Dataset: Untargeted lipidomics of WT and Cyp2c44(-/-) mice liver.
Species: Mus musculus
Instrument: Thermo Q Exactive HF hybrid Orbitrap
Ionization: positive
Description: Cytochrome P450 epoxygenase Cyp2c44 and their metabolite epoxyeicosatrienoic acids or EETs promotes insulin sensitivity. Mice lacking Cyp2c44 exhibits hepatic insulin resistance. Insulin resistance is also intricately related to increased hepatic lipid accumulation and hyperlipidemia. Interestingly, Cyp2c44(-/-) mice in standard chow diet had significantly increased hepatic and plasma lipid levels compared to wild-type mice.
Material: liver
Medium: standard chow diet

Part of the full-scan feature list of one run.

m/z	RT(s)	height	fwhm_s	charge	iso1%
605.398	443	1.3e6	4	-	-
553.403	443	1.1e6	3	-	-
800.580	444	1.0e7	6	1	42
435.419	444	6.8e6	5	1	29
557.399	444	6.0e6	4	1	36
583.414	444	5.5e6	4	1	35
539.446	444	4.3e6	4	1	42
528.498	444	4.2e6	11	1	37
494.360	444	4.1e6	5	1	32
587.431	444	3.4e6	7	1	42
638.499	444	2.5e6	11	1	41
605.440	444	2.4e6	11	-	-
526.409	444	2.0e6	5	-	-
579.380	444	1.8e6	4	-	-
686.485	444	1.7e6	6	-	-
822.531	444	1.4e6	8	1	55
818.591	445	8.6e6	6	1	49
784.550	445	5.1e6	5	1	50
849.509	445	2.8e6	6	1	50
778.503	445	2.8e6	6	1	45
510.370	445	2.5e6	7	1	32
519.440	445	2.2e6	3	-	-
496.399	445	1.6e6	7	-	-
542.441	445	1.2e6	3	-	-
496.435	445	1.1e6	4	-	-
440.373	446	6.2e6	4	1	29
874.582	446	4.4e6	7	1	56
714.533	446	3.5e6	6	1	56
841.580	446	2.9e6	8	-	-
423.346	446	2.4e6	4	-	-
906.572	446	2.1e6	8	1	54
794.534	446	2.0e6	7	1	49
435.347	446	1.6e6	3	-	-
598.541	446	1.4e6	29	1	47
536.467	446	1.4e6	4	-	-
856.534	446	1.2e6	6	1	56
312.326	447	6.5e6	3	-	-
456.368	447	4.2e6	4	1	28
698.456	447	4.1e6	3	-	-
622.505	447	2.0e6	8	1	34
